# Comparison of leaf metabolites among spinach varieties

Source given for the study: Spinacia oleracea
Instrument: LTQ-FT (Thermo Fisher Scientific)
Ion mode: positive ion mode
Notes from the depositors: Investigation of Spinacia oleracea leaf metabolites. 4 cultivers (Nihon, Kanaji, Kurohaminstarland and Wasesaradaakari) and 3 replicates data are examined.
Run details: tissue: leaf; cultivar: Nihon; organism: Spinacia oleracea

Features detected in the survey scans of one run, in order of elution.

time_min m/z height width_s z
24.55 262.057 2.6e4 11 -
24.55 1071.466 1.9e4 19 2
24.57 677.281 2.6e4 16 -
24.57 394.342 1.2e4 24 -
24.63 609.262 1.6e4 16 -
24.63 810.899 1.2e4 13 -
24.73 1119.520 3.8e4 7 -
24.73 1105.540 2.9e4 7 -
24.76 451.163 2.7e4 7 -
24.76 468.189 2.4e4 9 -
24.76 378.031 2.0e4 28 -
24.76 810.378 1.7e4 42 -
24.76 470.356 9.2e3 35 -
24.89 541.281 1.6e4 41 -
24.89 609.264 1.6e4 25 -
24.91 679.798 3.6e4 9 -
24.91 347.076 1.6e4 20 -
24.91 810.879 1.5e4 41 -
24.91 810.433 1.1e4 17 2
24.94 339.644 3.3e4 9 -
24.94 339.642 2.8e4 9 -
24.94 1150.062 1.9e4 10 -
24.94 695.292 1.6e4 10 -
24.94 1287.569 1.5e4 6 -
24.94 394.337 1.0e4 14 -
24.96 142.097 3.5e4 11 -
24.96 143.118 1.3e4 21 -
24.96 304.641 9.0e3 20 -
25.02 236.184 3.7e4 15 -
25.02 469.353 2.8e4 44 -
25.02 811.918 2.3e4 42 -
25.02 249.206 2.1e4 65 -
25.02 1150.527 2.0e4 9 -
25.02 391.284 1.1e4 42 -
25.02 382.029 9.5e3 31 -
25.02 239.212 8.9e3 8 -
25.02 811.381 8.4e3 26 -
25.05 1133.500 2.2e4 14 1
25.12 142.097 4.1e4 18 -
25.12 1164.505 2.5e4 9 -
25.12 823.374 2.1e4 14 1
25.12 809.395 1.6e4 12 -
25.14 1120.726 9.0e3 9 -
25.17 507.099 2.9e4 9 -
25.17 507.126 1.5e4 11 -
25.17 693.275 1.2e4 6 -
25.20 143.118 1.2e4 27 -
25.20 823.337 5.8e3 11 -
25.25 394.341 1.8e4 20 -
25.25 551.350 9.8e3 23 -
25.28 179.041 2.3e4 6 -
25.28 349.579 2.2e4 17 -
25.28 224.185 1.7e4 39 -
25.28 621.076 1.6e4 13 -
25.31 1111.188 3.3e4 8 1
25.31 179.042 2.9e4 8 -
25.31 1078.473 1.5e4 13 2
25.31 269.059 1.1e4 8 -
25.41 236.184 3.9e4 7 -
25.41 609.298 9.9e3 15 -
25.47 659.270 2.1e4 15 -
25.47 235.182 1.7e4 12 -
25.47 693.275 1.6e4 12 -
25.47 198.185 1.2e4 26 -
25.50 524.111 1.2e4 30 -
25.50 391.284 1.1e4 37 -
25.53 236.184 2.9e4 8 -
25.53 541.280 2.2e4 25 -
25.53 810.447 6.3e3 10 -
25.63 380.023 6.9e3 54 -
25.63 378.042 6.8e3 31 -
25.66 361.091 9.8e3 47 -
25.70 376.034 3.8e4 93 -
25.70 770.265 2.5e4 7 -
25.70 810.899 2.0e4 19 -
25.70 304.641 1.1e4 17 -
25.70 188.019 8.1e3 19 -
25.73 236.184 4.0e4 15 -
25.76 1124.677 8.1e3 13 -
25.76 609.299 6.8e3 37 -
25.80 377.041 3.9e4 27 -
25.80 551.351 1.1e4 22 -
25.83 142.097 3.8e4 17 -
25.83 224.185 1.5e4 15 -
25.83 189.018 6.2e3 22 -
25.86 249.206 1.9e4 41 -
25.86 198.185 9.9e3 12 -
25.89 607.264 1.1e4 30 -
25.92 810.448 6.6e3 31 -
25.95 224.185 1.8e4 12 -
25.95 812.414 1.3e4 13 -
25.98 359.752 1.1e4 21 -
25.98 811.381 8.1e3 31 -
26.03 142.098 6.0e3 16 -
26.06 236.184 3.3e4 17 -
26.09 469.353 2.9e4 62 -
26.13 188.019 1.2e4 40 -
26.13 382.029 1.0e4 43 -
26.19 1120.724 9.7e3 45 -
26.24 143.118 1.3e4 54 -
26.28 198.185 8.9e3 23 -
26.28 266.228 5.3e3 27 -
26.31 612.207 1.7e4 77 -
26.42 224.185 4.0e4 16 -
26.42 652.266 2.9e4 12 2
26.42 812.414 2.5e4 17 -
26.42 609.144 1.7e4 14 -
26.42 665.292 1.4e4 12 -
26.48 1029.595 2.8e4 24 -
26.48 957.468 2.6e4 14 -
26.51 207.159 2.4e4 21 -
26.55 142.097 3.3e4 49 -
26.55 680.371 3.2e4 21 -
26.55 810.433 9.9e3 19 -
26.59 825.427 2.9e4 17 -
26.59 610.210 1.3e4 43 -
26.62 377.041 4.0e4 31 -
26.62 236.184 3.4e4 21 -
26.62 1029.261 2.9e4 25 2
26.62 1029.428 2.7e4 25 -
26.62 540.597 7.5e3 27 -
26.62 280.248 7.3e3 9 -
26.66 376.043 1.5e4 14 -
26.66 188.019 9.7e3 31 -
26.71 609.264 1.5e4 91 -
26.74 1028.927 2.1e4 37 -
26.74 1029.095 2.1e4 19 -
26.78 810.898 1.3e4 19 -
26.78 394.322 9.8e3 35 -
26.86 266.226 1.0e4 16 -
26.90 706.361 3.6e4 40 -
26.93 198.185 1.1e4 33 -
26.96 377.041 4.3e4 26 -
26.99 1129.363 2.8e4 15 -
26.99 521.114 2.0e4 11 -
26.99 143.118 1.3e4 52 -
26.99 261.051 1.1e4 13 -
26.99 173.697 1.0e4 8 -
26.99 173.696 9.9e3 8 -
27.02 647.833 2.3e4 43 -
27.02 362.076 1.7e4 15 -
27.06 236.184 3.9e4 23 -
27.06 1041.209 2.4e4 13 -
27.06 777.198 2.4e4 15 -
27.06 776.998 2.1e4 25 -
27.09 540.066 3.4e4 15 -
27.09 249.206 1.3e4 26 -
27.12 1495.695 2.0e4 175 -
27.12 647.666 1.7e4 22 -
27.15 142.098 3.4e4 13 -
27.15 970.993 1.8e4 29 -
27.15 647.582 1.5e4 14 -
27.15 609.262 1.5e4 21 -
27.18 706.452 3.3e4 30 -
27.24 777.097 1.9e4 21 -
27.29 607.264 1.3e4 31 -
27.32 378.031 2.6e4 42 -
27.32 224.185 1.8e4 21 -
27.32 812.414 1.4e4 19 -
27.35 377.041 4.0e4 18 -
27.35 706.544 3.7e4 48 -
27.38 776.995 1.8e4 20 -
27.38 810.399 1.7e4 38 -
27.38 249.206 1.6e4 18 -
27.38 394.322 1.1e4 32 -
27.42 706.726 3.9e4 30 -
27.42 142.097 3.5e4 51 -
27.42 706.635 2.9e4 50 -
27.42 188.018 8.8e3 22 -
27.45 379.038 3.0e4 17 -
27.45 198.185 9.6e3 22 -
27.48 811.446 3.2e4 13 -
27.48 649.428 2.4e4 13 -
27.53 714.370 3.3e4 19 -
27.53 793.853 1.8e4 30 -
27.53 609.301 9.3e3 30 -
27.53 143.118 8.7e3 11 -
27.57 1019.955 2.7e4 29 -
27.57 503.336 2.3e4 11 -
27.57 892.586 1.9e4 13 -
27.57 249.206 1.7e4 15 -
27.57 523.108 7.2e3 24 -
27.60 1020.097 2.5e4 32 -
27.60 793.744 2.2e4 26 -
27.60 714.672 1.6e4 18 -
27.60 776.899 1.3e4 13 -
27.63 236.184 3.5e4 26 -
27.63 714.570 2.5e4 15 -
27.63 609.263 1.6e4 32 -
27.63 391.284 9.8e3 11 -
27.63 811.383 9.2e3 40 -
27.63 380.023 6.0e3 15 -
27.67 469.353 3.2e4 48 -
27.70 714.270 3.7e4 20 -
27.70 793.521 2.5e4 25 -
27.70 304.641 7.3e3 32 -
27.75 714.470 4.2e4 19 -
27.75 892.710 2.6e4 35 -
27.75 224.186 1.8e4 25 -
27.78 649.519 3.5e4 42 -
27.78 793.633 3.0e4 16 -
27.78 714.169 2.7e4 57 -
27.78 892.461 2.4e4 19 2
27.81 649.701 2.8e4 8 -
27.81 649.337 2.6e4 36 -
27.85 532.704 3.5e4 9 2
27.85 505.083 3.2e4 11 -
27.85 505.111 1.8e4 14 -
27.85 143.118 1.3e4 41 -
27.85 324.207 7.7e3 22 -
27.88 1002.397 2.0e4 7 -
27.88 382.029 1.0e4 33 -
27.91 142.097 3.4e4 17 -
27.91 378.042 8.4e3 65 -
27.98 267.551 2.4e4 10 -
28.01 236.184 3.1e4 9 -
28.01 1143.381 2.2e4 12 1
28.01 267.549 2.0e4 8 -
28.01 267.558 1.7e4 8 -
28.04 267.555 4.0e4 14 -
28.04 763.402 2.4e4 8 -
28.10 142.097 3.5e4 19 -
28.14 525.714 2.0e4 17 -
28.14 810.433 1.1e4 29 -
28.14 971.477 9.0e3 24 -
28.17 266.232 4.3e4 32 -
28.17 971.396 2.3e4 19 -
28.17 971.425 2.3e4 19 -
28.17 809.378 1.3e4 15 -
28.17 733.379 9.7e3 15 -
28.22 249.206 1.6e4 35 -
28.22 892.583 1.4e4 24 -
28.26 526.216 1.1e4 15 -
28.26 811.382 9.6e3 27 -
28.29 198.185 9.9e3 32 -
28.29 382.029 9.1e3 8 -
28.29 1103.699 8.8e3 18 -
28.32 142.097 3.5e4 28 -
28.32 236.184 3.5e4 23 -
28.36 344.149 4.3e4 8 -
28.36 609.263 1.7e4 51 -
28.36 470.357 1.1e4 27 -
28.36 607.264 8.0e3 43 -
28.36 380.024 5.6e3 13 -
28.39 249.206 1.6e4 32 -
28.44 811.437 7.0e3 18 -
28.51 1426.644 4.3e4 9 -
28.51 224.185 1.7e4 35 -
28.55 379.038 3.3e4 81 -
28.55 304.640 8.1e3 25 -
28.63 1145.535 4.2e4 13 1
28.63 1013.495 2.6e4 8 -
28.63 679.368 2.5e4 15 -
28.72 224.185 2.1e4 12 -
28.72 960.516 2.1e4 18 -
28.72 612.207 1.6e4 74 -
28.72 394.339 1.1e4 17 -
28.72 810.934 9.5e3 26 -
28.72 189.018 7.1e3 28 -
28.79 378.043 6.4e3 24 -
28.82 224.185 8.6e3 9 -
28.91 1175.545 4.0e4 11 1
28.91 359.749 1.2e4 9 -
28.91 811.441 6.4e3 21 -
28.95 469.353 2.9e4 18 -
28.95 249.206 1.4e4 21 -
28.98 607.128 2.9e4 8 -
28.98 235.182 1.5e4 17 -
29.02 269.810 9.7e3 13 -
29.02 143.118 8.0e3 20 -
29.05 469.353 2.9e4 22 -
29.05 969.432 2.0e4 15 -
29.05 224.185 1.6e4 13 -
29.05 539.617 1.6e4 21 -
29.05 1002.454 1.1e4 21 -
29.05 1124.677 9.9e3 22 -
29.05 551.351 9.1e3 26 -
29.08 986.458 3.3e4 17 1
29.08 142.097 2.6e4 21 -
29.08 807.379 2.5e4 17 1
29.08 541.281 2.3e4 136 -
29.14 379.038 2.9e4 18 -
29.14 811.918 2.6e4 278 -
29.14 810.447 6.0e3 26 -
29.17 377.041 4.3e4 72 -
29.17 236.184 3.3e4 15 -
29.20 609.263 1.7e4 27 -
29.24 810.899 1.6e4 27 -
29.24 188.019 1.1e4 15 -
29.27 347.076 1.4e4 15 -
29.27 304.641 1.1e4 20 -
29.27 810.934 8.1e3 18 -
29.31 142.097 3.5e4 39 -
29.31 143.118 1.2e4 34 -
29.31 380.023 6.9e3 34 -
29.35 379.038 3.0e4 55 -
29.35 235.177 1.9e4 171 -
29.35 391.284 1.3e4 73 -
29.35 394.325 1.2e4 37 -
29.39 811.919 1.9e4 49 -
29.42 818.412 1.2e4 13 -
29.46 971.447 3.6e4 13 1
29.46 609.262 1.5e4 28 -
29.46 188.019 7.9e3 13 -
29.53 415.197 1.4e4 9 -
29.53 304.641 1.0e4 46 -
29.53 377.035 7.2e3 40 -
29.53 971.393 6.8e3 19 -
29.58 469.353 2.6e4 34 -
29.58 810.433 1.2e4 39 -
29.58 188.019 1.1e4 21 -
29.64 349.578 1.5e4 11 -
29.67 974.531 2.5e4 8 -
29.70 541.280 2.0e4 43 -
29.73 1155.840 3.7e4 9 3
29.77 249.206 1.7e4 50 -
29.82 609.263 1.7e4 225 -
29.82 535.107 8.5e3 13 -
29.82 382.028 8.2e3 9 -
29.82 810.449 5.2e3 21 -
29.85 143.118 1.1e4 38 -
29.96 142.098 2.9e4 12 -
29.96 669.144 2.8e4 12 -
29.99 1087.740 1.8e4 33 3
29.99 540.599 6.4e3 24 -
30.04 377.041 4.1e4 9 1
30.04 236.184 3.3e4 12 -
30.04 142.097 3.0e4 18 -
30.04 932.493 1.7e4 49 -
30.08 359.753 1.1e4 34 -
30.08 1124.679 9.3e3 23 -
30.11 810.432 8.1e3 18 -
30.11 540.954 6.8e3 20 -
30.11 610.262 6.7e3 66 -
30.15 932.349 2.1e4 34 -
30.18 541.281 1.8e4 21 -
30.18 810.399 1.5e4 31 2
30.18 304.636 3.8e3 19 -
30.22 469.353 3.2e4 36 1
30.22 1162.563 2.9e4 7 -
30.22 1145.533 2.5e4 11 -
30.22 188.019 9.0e3 38 -
30.22 1087.572 8.4e3 31 3
30.27 236.184 3.5e4 38 -
30.27 142.097 2.6e4 12 -
30.27 376.042 1.7e4 36 -
30.27 932.779 1.5e4 27 -
30.27 235.183 6.6e3 29 -
30.31 541.281 2.0e4 39 -
30.31 539.628 1.1e4 16 -
30.31 553.260 9.0e3 16 -
30.31 1139.645 6.5e3 18 -
30.37 378.031 2.6e4 55 -
30.41 1123.676 1.3e4 54 -
30.44 235.179 3.6e4 173 -
30.44 377.032 7.1e3 25 -
30.44 359.076 6.2e3 20 -
30.44 810.446 4.9e3 20 -
30.49 955.452 2.8e4 18 1
30.49 304.641 1.0e4 89 -
30.49 188.019 8.5e3 15 -
30.53 377.041 3.7e4 45 -
30.53 517.716 2.7e4 22 2
30.53 972.456 1.3e4 27 -
30.56 266.232 4.0e4 40 -
30.59 142.097 2.7e4 15 -
30.59 1039.404 1.4e4 17 -
30.59 394.321 8.3e3 25 -
30.59 239.212 5.9e3 19 -
30.63 713.142 1.7e4 7 -
30.63 1495.697 1.5e4 58 -
30.63 551.351 1.0e4 74 -
30.66 610.262 4.6e3 22 -
30.71 810.399 1.6e4 13 -
30.71 553.261 1.2e4 9 -
30.71 972.428 1.1e4 33 -
30.71 143.118 9.6e3 31 -
30.71 304.637 5.4e3 13 -
30.81 224.185 1.5e4 15 -
30.86 142.097 2.9e4 22 -
30.86 662.318 1.6e4 18 -
30.86 391.284 1.1e4 46 -
30.89 1120.726 1.4e4 13 -
30.89 843.452 1.2e4 42 -
30.89 810.933 1.1e4 33 -
30.89 380.023 8.2e3 26 -
30.89 988.471 7.8e3 20 -
30.92 347.076 4.0e3 18 -
30.95 376.042 1.6e4 15 -
30.99 810.433 8.9e3 20 -
31.02 236.184 3.4e4 15 -
31.02 810.448 6.1e3 26 -
31.02 540.599 5.8e3 13 -
31.07 359.751 1.3e4 48 -
31.07 812.419 8.9e3 40 -
31.11 377.041 3.6e4 9 -
31.11 610.210 1.3e4 44 -
31.11 818.412 1.1e4 79 -
31.14 224.185 1.7e4 75 -
31.17 142.097 2.7e4 25 -
